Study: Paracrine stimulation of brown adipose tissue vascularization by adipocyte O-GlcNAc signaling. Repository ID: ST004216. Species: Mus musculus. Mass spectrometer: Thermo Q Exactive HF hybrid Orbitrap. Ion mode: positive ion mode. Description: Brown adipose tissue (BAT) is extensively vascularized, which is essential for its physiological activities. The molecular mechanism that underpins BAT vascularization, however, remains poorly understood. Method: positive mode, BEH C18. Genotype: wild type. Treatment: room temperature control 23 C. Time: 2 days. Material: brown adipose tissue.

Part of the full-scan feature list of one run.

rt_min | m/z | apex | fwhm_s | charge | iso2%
5.69 | 165.0575 | 6.8e5 | 11 | - | -
5.70 | 167.0556 | 4.0e5 | 11 | - | -
5.71 | 189.0376 | 2.3e6 | 11 | - | -
5.71 | 164.0602 | 9.8e5 | 11 | 1 | -
5.71 | 195.0870 | 6.9e5 | 11 | 1 | 8
5.71 | 184.0822 | 4.0e5 | 10 | - | -
5.71 | 266.9802 | 3.6e5 | 11 | - | -
5.72 | 181.0713 | 2.6e6 | 9 | 1 | 7
5.72 | 203.0532 | 3.9e5 | 11 | - | -
5.73 | 141.9588 | 4.2e6 | 9 | - | -
5.73 | 84.9598 | 4.2e6 | 12 | - | -
5.73 | 401.3154 | 5.9e5 | 4 | 1 | -
5.73 | 194.1178 | 4.0e5 | 155 | - | -
5.74 | 73.0649 | 3.5e6 | 6 | - | -
5.74 | 198.1492 | 1.3e6 | 3 | 1 | -
5.74 | 220.1310 | 7.5e5 | 3 | 1 | -
5.75 | 201.1124 | 2.7e6 | 3 | 1 | -
5.75 | 223.0942 | 2.1e6 | 3 | 1 | -
5.75 | 218.1389 | 1.0e6 | 3 | 1 | -
5.75 | 211.0943 | 4.1e5 | 3 | - | -
5.76 | 132.9584 | 2.9e6 | 9 | - | -
5.76 | 143.9592 | 1.9e6 | 4 | - | -
5.77 | 84.9598 | 3.9e6 | 4 | - | -
5.78 | 200.1648 | 8.2e5 | 3 | - | -
5.78 | 222.1466 | 3.7e5 | 4 | - | -
5.79 | 143.9592 | 1.9e6 | 5 | - | -
5.79 | 91.0391 | 1.6e6 | 21 | - | -
5.79 | 125.9864 | 4.1e5 | 4 | - | -
5.81 | 244.1908 | 3.2e5 | 3 | - | -
5.82 | 84.9598 | 4.1e6 | 3 | - | -
5.82 | 217.0473 | 7.6e5 | 3 | 1 | -
5.82 | 155.1068 | 3.3e5 | 5 | - | -
5.83 | 163.0393 | 1.9e6 | 3 | 1 | -
5.83 | 195.0655 | 3.1e5 | 4 | - | -
5.84 | 84.9598 | 4.2e6 | 2 | - | -
5.86 | 163.0755 | 2.9e6 | 4 | 1 | -
5.86 | 229.1411 | 2.6e6 | 12 | - | -
5.86 | 169.1201 | 9.9e5 | 4 | 1 | -
5.86 | 185.0576 | 7.3e5 | 3 | 1 | -
5.86 | 134.9966 | 6.4e5 | 5 | - | -
5.86 | 145.0650 | 4.8e5 | 4 | - | -
5.87 | 118.0864 | 2.9e6 | 11 | - | -
5.87 | 116.9860 | 2.6e6 | 3 | - | -
5.92 | 143.9592 | 1.9e6 | 8 | - | -
5.93 | 229.1411 | 2.1e6 | 14 | - | -
5.93 | 134.9966 | 6.3e5 | 3 | - | -
5.94 | 84.9598 | 4.3e6 | 3 | - | -
5.96 | 73.0649 | 3.7e6 | 7 | - | -
5.98 | 134.9966 | 6.9e5 | 3 | - | -
5.99 | 141.9588 | 4.1e6 | 24 | - | -
5.99 | 172.1334 | 7.6e5 | 7 | 1 | -
5.99 | 240.1571 | 5.9e5 | 5 | 1 | -
5.99 | 186.1491 | 5.5e5 | 5 | 1 | -
6.00 | 84.9598 | 4.4e6 | 3 | - | -
6.02 | 134.9966 | 7.0e5 | 4 | - | -
6.04 | 84.9598 | 4.5e6 | 4 | - | -
6.06 | 175.0756 | 4.9e5 | 3 | 1 | -
6.07 | 125.9864 | 4.2e5 | 21 | - | -
6.08 | 143.9592 | 1.8e6 | 5 | - | -
6.10 | 198.1491 | 6.4e5 | 4 | 1 | -
6.10 | 216.1596 | 3.3e5 | 2 | - | -
6.12 | 73.0649 | 3.7e6 | 10 | - | -
6.12 | 236.1677 | 8.6e5 | 4 | 1 | -
6.13 | 161.0939 | 2.0e6 | 3 | 1 | -
6.14 | 84.9598 | 4.7e6 | 8 | - | -
6.14 | 415.2947 | 4.3e5 | 3 | 1 | -
6.16 | 200.1647 | 1.5e6 | 4 | 1 | -
6.16 | 222.1466 | 5.9e5 | 4 | 1 | -
6.16 | 254.1727 | 4.4e5 | 4 | 1 | -
6.17 | 132.9584 | 3.1e6 | 29 | - | -
6.17 | 143.9591 | 1.8e6 | 3 | - | -
6.17 | 161.0123 | 1.2e6 | 75 | - | -
6.18 | 134.9966 | 7.3e5 | 10 | - | -
6.19 | 167.1432 | 3.0e5 | 3 | - | -
6.21 | 73.0649 | 3.5e6 | 4 | - | -
6.22 | 84.9598 | 4.7e6 | 4 | - | -
6.24 | 202.1804 | 5.9e5 | 3 | 1 | -
6.24 | 224.1622 | 2.9e5 | 3 | - | -
6.28 | 415.2946 | 7.8e5 | 3 | 1 | -
6.28 | 225.0430 | 5.1e5 | 11 | - | -
6.28 | 207.1357 | 4.0e5 | 3 | - | -
6.28 | 167.1432 | 4.0e5 | 4 | - | -
6.28 | 185.1538 | 3.9e5 | 3 | - | -
6.28 | 209.1174 | 3.8e5 | 3 | - | -
6.29 | 84.9598 | 4.9e6 | 4 | - | -
6.29 | 134.9966 | 7.2e5 | 7 | - | -
6.29 | 331.2167 | 6.8e5 | 4 | 1 | -
6.31 | 150.1127 | 1.3e6 | 89 | - | -
6.31 | 178.0995 | 3.2e5 | 3 | - | -
6.32 | 229.1411 | 2.2e6 | 5 | - | -
6.32 | 143.9591 | 1.8e6 | 5 | - | -
6.33 | 119.0857 | 4.1e6 | 2 | 1 | -
6.33 | 73.0649 | 3.7e6 | 7 | - | -
6.33 | 116.9860 | 3.5e6 | 13 | 1 | -
6.33 | 219.1745 | 2.9e6 | 4 | 1 | -
6.33 | 155.1068 | 5.4e5 | 4 | - | -
6.33 | 182.0238 | 3.2e5 | 170 | - | -
6.35 | 212.1647 | 8.5e5 | 6 | - | -
6.35 | 134.9966 | 7.4e5 | 3 | - | -
6.35 | 234.1465 | 4.6e5 | 3 | 1 | -
6.36 | 116.9860 | 3.5e6 | 9 | - | -
6.36 | 132.9584 | 3.2e6 | 46 | - | -
6.36 | 118.0863 | 2.8e6 | 70 | 1 | -
6.36 | 118.9791 | 1.0e6 | 151 | - | -
6.37 | 125.9864 | 4.4e5 | 10 | - | -
6.38 | 214.1803 | 1.3e6 | 3 | 1 | -
6.39 | 236.1622 | 6.0e5 | 3 | - | -
6.39 | 179.1067 | 4.2e5 | 2 | - | -
6.40 | 215.1280 | 3.6e5 | 2 | - | -
6.40 | 237.1098 | 3.6e5 | 3 | - | -
6.43 | 256.0403 | 1.6e6 | 6 | 1 | 5
6.43 | 154.9648 | 3.0e5 | 218 | - | -
6.44 | 234.0584 | 1.7e6 | 5 | 1 | 4
6.44 | 93.0574 | 1.1e6 | 5 | 1 | -
6.44 | 117.0911 | 1.1e6 | 36 | 1 | -
6.44 | 251.0849 | 3.5e5 | 6 | - | -
6.44 | 218.1752 | 3.4e5 | 3 | - | -
6.45 | 209.1174 | 2.9e6 | 4 | 1 | -
6.45 | 229.1411 | 2.2e6 | 4 | - | -
6.45 | 231.0993 | 1.3e6 | 4 | 1 | -
6.45 | 135.0806 | 7.3e5 | 4 | 1 | -
6.47 | 278.0630 | 5.2e5 | 6 | - | -
6.47 | 175.1151 | 3.1e5 | 8 | - | -
6.48 | 143.9592 | 1.9e6 | 5 | - | -
6.49 | 73.0649 | 3.8e6 | 12 | - | -
6.49 | 87.0805 | 2.7e6 | 104 | - | -
6.49 | 229.1411 | 2.4e6 | 4 | - | -
6.49 | 134.9588 | 1.2e6 | 215 | - | -
6.49 | 143.1433 | 9.1e5 | 3 | - | -
6.49 | 167.1620 | 6.8e5 | 3 | - | -
6.49 | 86.9529 | 3.6e5 | 219 | - | -
6.49 | 245.1061 | 3.4e5 | 3 | - | -
6.49 | 197.1151 | 3.0e5 | 5 | - | -
6.50 | 125.9864 | 4.6e5 | 18 | - | -
6.51 | 134.9966 | 8.1e5 | 4 | - | -
6.52 | 104.9483 | 3.1e5 | 189 | - | -
6.53 | 152.9694 | 7.4e5 | 220 | - | -
6.54 | 181.0860 | 3.7e5 | 5 | - | -
6.60 | 143.9591 | 1.7e6 | 6 | - | -
6.60 | 150.9690 | 1.1e6 | 243 | - | -
6.60 | 159.1170 | 4.5e5 | 3 | - | -
6.61 | 225.1097 | 4.4e5 | 4 | - | -
6.61 | 203.1280 | 3.7e5 | 3 | - | -
6.62 | 177.0911 | 4.3e5 | 3 | - | -
6.63 | 163.0755 | 4.7e5 | 4 | - | -
6.63 | 261.1096 | 4.2e5 | 3 | - | -
6.65 | 212.1646 | 6.6e5 | 3 | - | -
6.65 | 230.1751 | 5.0e5 | 3 | - | -
6.68 | 134.9966 | 8.5e5 | 12 | - | -
6.69 | 143.9592 | 1.8e6 | 2 | - | -
6.69 | 241.1410 | 4.5e5 | 4 | - | -
6.69 | 187.1331 | 3.4e5 | 4 | - | -
6.72 | 214.1803 | 2.8e6 | 4 | 1 | -
6.72 | 268.1883 | 8.4e5 | 4 | 1 | -
6.72 | 236.1622 | 8.4e5 | 4 | 1 | -
6.72 | 399.1778 | 4.2e5 | 4 | 1 | -
6.72 | 377.1958 | 3.4e5 | 4 | 1 | -
6.73 | 166.9850 | 9.9e5 | 179 | - | -
6.73 | 164.9846 | 7.4e5 | 151 | - | -
6.73 | 176.9847 | 6.6e5 | 234 | - | -
6.73 | 209.1174 | 6.5e5 | 4 | 1 | -
6.73 | 168.9805 | 3.9e5 | 164 | - | -
6.74 | 163.0755 | 3.3e6 | 4 | 1 | -
6.75 | 144.1384 | 1.3e6 | 3 | 1 | -
6.76 | 135.0805 | 4.8e6 | 2 | 1 | -
6.76 | 229.1411 | 2.5e6 | 19 | - | -
6.76 | 149.0962 | 2.4e6 | 3 | 1 | -
6.76 | 143.9591 | 1.8e6 | 4 | - | -
6.76 | 161.0123 | 1.5e6 | 36 | - | -
6.76 | 337.1980 | 1.1e6 | 4 | 1 | -
6.76 | 136.9543 | 5.0e5 | 178 | - | -
6.77 | 73.0649 | 3.7e6 | 13 | - | -
6.77 | 107.0856 | 1.1e6 | 5 | 1 | -
6.77 | 191.1068 | 4.3e5 | 4 | - | -
6.77 | 91.0543 | 3.1e5 | 6 | - | -
6.78 | 216.1958 | 1.5e6 | 3 | 1 | -
6.78 | 238.1777 | 6.1e5 | 3 | - | -
6.78 | 248.1677 | 4.2e5 | 3 | - | -
6.79 | 106.9639 | 5.1e5 | 167 | - | -
6.79 | 290.2687 | 4.2e5 | 3 | - | -
6.80 | 134.9966 | 8.1e5 | 5 | - | -
6.83 | 239.1278 | 2.5e6 | 4 | 1 | -
6.83 | 143.9591 | 1.9e6 | 4 | - | -
6.83 | 284.1855 | 4.4e5 | 4 | - | -
6.83 | 171.1169 | 3.1e5 | 3 | - | -
6.83 | 229.1200 | 3.0e5 | 3 | - | -
6.84 | 116.9860 | 4.1e6 | 21 | - | -
6.85 | 131.9615 | 1.4e6 | 136 | - | -
6.85 | 125.9863 | 4.9e5 | 8 | - | -
6.85 | 257.2223 | 3.6e5 | 3 | - | -
6.87 | 73.0649 | 3.6e6 | 6 | - | -
6.87 | 202.2168 | 5.1e5 | 3 | - | -
6.87 | 139.1119 | 3.0e5 | 4 | - | -
6.92 | 228.1958 | 7.8e5 | 3 | 1 | -
6.92 | 248.1645 | 5.8e5 | 3 | - | -
6.92 | 250.1776 | 3.7e5 | 2 | - | -
6.92 | 270.1463 | 3.1e5 | 4 | - | -
6.93 | 229.1411 | 2.6e6 | 10 | - | -
6.93 | 149.9721 | 4.3e5 | 149 | - | -
6.94 | 141.9588 | 4.0e6 | 41 | - | -
6.94 | 149.0235 | 3.3e6 | 4 | 1 | -
6.94 | 177.0548 | 2.6e6 | 3 | 1 | -
6.94 | 245.0784 | 2.5e6 | 2 | 1 | -
6.94 | 223.0966 | 1.6e6 | 3 | 1 | -
6.94 | 125.9864 | 5.5e5 | 8 | - | -
6.95 | 143.9591 | 2.0e6 | 11 | - | -
6.95 | 347.2215 | 3.5e5 | 3 | - | -
6.96 | 232.1908 | 3.3e6 | 3 | 1 | -
6.96 | 254.1726 | 1.4e6 | 3 | 1 | -
6.96 | 184.1698 | 5.1e5 | 3 | - | -
6.96 | 88.9685 | 4.6e5 | 236 | - | -
7.00 | 181.1225 | 4.1e5 | 3 | - | -
7.02 | 244.2271 | 5.8e5 | 4 | 1 | -
7.02 | 241.1199 | 5.5e5 | 3 | - | -
7.02 | 183.1170 | 4.7e5 | 3 | - | -
7.02 | 230.2115 | 4.5e5 | 4 | 1 | -
7.03 | 116.9861 | 3.9e6 | 2 | - | -
7.04 | 102.9704 | 4.6e5 | 248 | - | -
7.06 | 307.0963 | 5.4e5 | 4 | 1 | -
7.08 | 161.0123 | 1.6e6 | 19 | - | -
7.09 | 73.0649 | 3.7e6 | 6 | - | -
7.09 | 127.0347 | 5.8e5 | 304 | - | -
7.09 | 115.0367 | 4.1e5 | 95 | - | -
7.10 | 180.1360 | 1.2e6 | 3 | 1 | -
7.11 | 143.9591 | 2.1e6 | 8 | - | -
7.11 | 91.0391 | 1.8e6 | 95 | - | -
7.12 | 116.9860 | 4.2e6 | 8 | - | -
7.12 | 245.1147 | 3.7e6 | 4 | 1 | -
7.12 | 240.1595 | 2.2e6 | 4 | 1 | -
7.12 | 107.0492 | 6.1e5 | 4 | - | -
7.12 | 307.0850 | 5.8e5 | 4 | - | -
7.12 | 387.1799 | 4.5e5 | 3 | - | -
7.12 | 225.1486 | 4.4e5 | 3 | - | -
7.12 | 318.2788 | 4.0e5 | 3 | - | -
7.12 | 247.1303 | 3.4e5 | 2 | - | -
7.13 | 229.1410 | 2.8e6 | 8 | - | -
7.13 | 266.1725 | 2.7e6 | 3 | 1 | -
7.15 | 332.2209 | 1.3e6 | 3 | 1 | -
7.15 | 268.1542 | 4.7e5 | 4 | - | -
7.16 | 134.9966 | 8.5e5 | 17 | - | -
7.17 | 235.1304 | 6.9e5 | 3 | 1 | -
7.18 | 195.1018 | 6.7e5 | 4 | 1 | -
7.18 | 195.1382 | 6.6e5 | 4 | 1 | -
7.18 | 255.1591 | 4.6e5 | 4 | - | -
7.18 | 149.1327 | 3.2e5 | 4 | - | -
7.19 | 382.1542 | 1.0e6 | 3 | 1 | -
7.20 | 141.9587 | 4.3e6 | 12 | - | -
7.20 | 282.2038 | 4.0e6 | 4 | 1 | -
7.20 | 250.1777 | 2.9e6 | 4 | 1 | -
7.20 | 125.9864 | 6.6e5 | 13 | - | -
7.20 | 211.1694 | 4.5e5 | 4 | 1 | -
7.20 | 273.2535 | 4.4e5 | 4 | - | -
7.20 | 193.1589 | 4.2e5 | 4 | - | -
7.21 | 179.1068 | 1.3e6 | 4 | 1 | -
7.21 | 253.1070 | 9.5e5 | 4 | 1 | -
7.21 | 275.0888 | 6.2e5 | 4 | 1 | -
7.21 | 235.0965 | 4.2e5 | 4 | - | -
7.22 | 103.0754 | 2.1e6 | 5 | 1 | -
7.22 | 199.1306 | 1.5e6 | 3 | 1 | -
7.22 | 141.0887 | 4.4e5 | 3 | - | -
7.23 | 85.0648 | 4.5e5 | 4 | - | -
7.24 | 509.3527 | 1.3e6 | 3 | 1 | -
7.24 | 134.9965 | 9.1e5 | 11 | - | -
7.24 | 174.1278 | 5.6e5 | 3 | - | -
7.24 | 203.1068 | 4.0e5 | 4 | - | -
7.25 | 116.9860 | 4.3e6 | 11 | - | -
7.25 | 279.0930 | 1.0e6 | 4 | 1 | -
7.26 | 504.3214 | 5.9e5 | 3 | 1 | -
7.26 | 210.1489 | 2.0e6 | 3 | 1 | -
7.26 | 232.1307 | 8.2e5 | 3 | - | -
7.26 | 193.1224 | 6.5e5 | 3 | - | -
7.26 | 334.2364 | 5.8e5 | 3 | - | -
7.26 | 274.1833 | 4.7e5 | 3 | - | -
7.26 | 140.0684 | 4.2e5 | 116 | - | -
7.28 | 225.1486 | 1.3e6 | 4 | 1 | -
7.28 | 247.1303 | 3.7e5 | 3 | - | -
7.29 | 224.1283 | 3.2e5 | 99 | - | -
7.30 | 393.2858 | 9.6e5 | 2 | 1 | -
7.30 | 376.2592 | 9.1e5 | 4 | 1 | -
7.30 | 398.2411 | 6.0e5 | 2 | 1 | -
7.33 | 225.1963 | 1.5e6 | 3 | 1 | -
7.33 | 140.9618 | 1.4e6 | 110 | - | -
7.34 | 227.1643 | 4.0e5 | 5 | - | -
7.35 | 222.0726 | 5.0e6 | 3 | 2 | -
7.35 | 121.0649 | 4.5e6 | 2 | 1 | -
7.35 | 795.3348 | 3.7e6 | 3 | 1 | 13
7.35 | 425.1360 | 2.9e6 | 5 | 1 | 7
7.35 | 231.0778 | 2.7e6 | 3 | 2 | -
7.35 | 406.1535 | 2.5e6 | 3 | 2 | -
7.35 | 369.1695 | 1.5e6 | 3 | 1 | -
7.35 | 281.1019 | 1.2e6 | 3 | 1 | -
7.35 | 487.1053 | 1.1e6 | 3 | 1 | 76
7.35 | 489.2276 | 1.1e6 | 3 | - | -
7.35 | 414.1395 | 1.0e6 | 3 | 2 | -
7.35 | 96.7935 | 8.0e5 | 3 | - | -
7.35 | 471.1329 | 7.7e5 | 3 | 1 | -
7.35 | 91.0543 | 7.0e5 | 3 | - | -
7.35 | 240.1959 | 6.3e5 | 3 | - | -
7.35 | 221.0535 | 5.9e5 | 3 | - | -
7.35 | 599.2408 | 5.6e5 | 2 | - | -
7.35 | 96.7945 | 5.6e5 | 3 | - | -
7.35 | 93.0700 | 5.4e5 | 3 | - | -
7.35 | 811.3092 | 5.4e5 | 3 | 1 | -
7.35 | 295.2266 | 5.3e5 | 3 | - | -
7.35 | 462.2488 | 5.2e5 | 3 | 1 | -
7.35 | 476.2645 | 4.8e5 | 5 | 1 | -
7.35 | 455.1552 | 4.7e5 | 3 | 1 | -
7.35 | 413.6412 | 4.7e5 | 2 | - | -
7.35 | 398.1649 | 4.7e5 | 2 | - | -
7.35 | 147.0653 | 4.3e5 | 3 | - | -
7.35 | 229.0804 | 4.1e5 | 3 | 2 | -
7.35 | 486.1084 | 4.0e5 | 3 | - | -
7.35 | 393.1881 | 3.8e5 | 3 | - | -
7.35 | 101.0501 | 3.8e5 | 3 | - | -
7.35 | 230.0588 | 3.7e5 | 3 | - | -
7.35 | 348.2743 | 3.7e5 | 3 | - | -
7.35 | 238.0857 | 3.6e5 | 3 | - | -
7.35 | 233.5805 | 3.6e5 | 3 | - | -
7.35 | 491.1013 | 3.6e5 | 3 | - | -
7.35 | 486.0974 | 3.5e5 | 3 | - | -
7.35 | 223.0514 | 3.4e5 | 3 | - | -
7.36 | 143.9591 | 2.5e6 | 15 | - | -
7.36 | 213.0674 | 1.9e6 | 3 | 2 | -
7.36 | 472.1181 | 1.2e6 | 3 | 1 | -
7.36 | 251.0934 | 1.1e6 | 3 | 2 | -
7.36 | 415.1398 | 1.1e6 | 3 | 2 | -
7.36 | 222.0537 | 7.1e5 | 3 | 2 | -
7.36 | 205.0787 | 4.9e5 | 3 | - | -
7.36 | 165.0759 | 4.5e5 | 3 | - | -
7.36 | 231.0590 | 4.5e5 | 3 | - | -
7.36 | 416.1370 | 4.2e5 | 2 | - | -
7.36 | 285.1332 | 4.0e5 | 3 | - | -
7.36 | 430.2223 | 3.5e5 | 3 | 1 | -
7.36 | 220.5550 | 3.5e5 | 3 | - | -
7.36 | 323.0422 | 3.2e5 | 3 | - | -
7.36 | 229.5604 | 3.1e5 | 2 | - | -
7.37 | 242.2114 | 3.4e6 | 3 | 1 | -
7.37 | 229.1410 | 3.2e6 | 15 | - | -
7.37 | 125.9863 | 8.4e5 | 11 | - | -
7.37 | 172.1697 | 3.7e5 | 3 | - | -
7.38 | 158.1541 | 1.5e6 | 3 | 1 | -
7.38 | 264.1933 | 6.3e5 | 3 | - | -
7.39 | 253.1409 | 3.9e5 | 3 | - | -
7.39 | 245.1747 | 3.5e5 | 3 | - | -
7.41 | 189.0548 | 3.4e5 | 2 | - | -
7.41 | 269.0784 | 3.4e5 | 2 | - | -
7.42 | 183.0806 | 9.1e5 | 3 | 1 | -
7.42 | 465.3105 | 3.6e5 | 3 | 1 | -
7.43 | 348.2741 | 3.5e5 | 4 | - | -
7.44 | 161.0123 | 1.7e6 | 7 | - | -
7.44 | 263.0562 | 1.1e6 | 15 | - | -
7.44 | 353.2296 | 5.0e5 | 6 | 1 | -
7.44 | 295.2266 | 4.6e5 | 5 | 1 | -
7.44 | 206.1540 | 4.0e5 | 3 | - | -
7.44 | 225.0606 | 3.2e5 | 15 | - | -
7.46 | 143.9591 | 2.3e6 | 6 | - | -
7.46 | 224.0634 | 4.8e5 | 15 | - | -
7.47 | 223.0637 | 3.3e6 | 8 | 1 | -
7.47 | 229.1411 | 3.1e6 | 7 | - | -
7.47 | 134.9966 | 9.5e5 | 5 | - | -
7.48 | 102.9703 | 4.7e5 | 7 | - | -
7.48 | 327.0079 | 4.2e5 | 4 | - | -
7.48 | 140.0684 | 4.0e5 | 9 | - | -
7.48 | 195.1382 | 4.0e5 | 6 | - | -
7.48 | 329.0049 | 3.8e5 | 4 | - | -
7.50 | 140.9618 | 1.8e6 | 10 | - | -
7.50 | 74.0601 | 3.0e5 | 113 | - | -
7.53 | 217.1225 | 4.6e5 | 4 | - | -
7.53 | 149.0964 | 4.3e5 | 9 | - | -
7.54 | 116.9861 | 4.8e6 | 3 | - | -
7.54 | 228.2688 | 4.3e5 | 3 | - | -
7.55 | 163.0393 | 4.4e6 | 3 | 1 | -
7.55 | 259.0943 | 2.8e6 | 3 | 1 | -
7.55 | 237.1125 | 2.6e6 | 3 | 1 | -
7.55 | 149.0236 | 1.9e6 | 3 | 1 | -
7.55 | 205.0864 | 3.0e5 | 3 | - | -
7.56 | 163.9768 | 2.5e6 | 26 | - | -
7.56 | 140.9619 | 2.0e6 | 12 | - | -
7.56 | 91.0391 | 1.9e6 | 104 | - | -
7.56 | 125.9864 | 1.2e6 | 13 | - | -
7.56 | 296.2558 | 7.7e5 | 3 | - | -
7.57 | 229.1412 | 4.1e6 | 9 | - | -
7.57 | 145.9546 | 1.3e6 | 369 | - | -
7.57 | 211.1309 | 8.6e5 | 3 | - | -
7.57 | 171.1384 | 7.5e5 | 3 | - | -
7.57 | 153.1277 | 7.2e5 | 3 | - | -
7.57 | 276.1992 | 6.4e5 | 3 | - | -
7.57 | 209.1541 | 5.4e5 | 3 | - | -
7.57 | 178.9851 | 5.2e5 | 235 | - | -
7.57 | 256.2638 | 4.2e5 | 5 | - | -
7.57 | 275.2695 | 3.2e5 | 2 | - | -
7.58 | 73.0649 | 4.2e6 | 12 | - | -
7.58 | 161.0123 | 1.9e6 | 39 | - | -
7.58 | 97.9689 | 1.0e6 | 235 | - | -
7.58 | 387.1806 | 8.4e5 | 3 | 1 | -
7.58 | 322.2491 | 4.3e5 | 3 | - | -
7.58 | 129.0304 | 3.7e5 | 244 | - | -
7.58 | 277.0717 | 3.2e5 | 19 | - | -
7.59 | 362.3268 | 7.3e5 | 3 | - | -
7.59 | 409.1626 | 6.0e5 | 3 | - | -
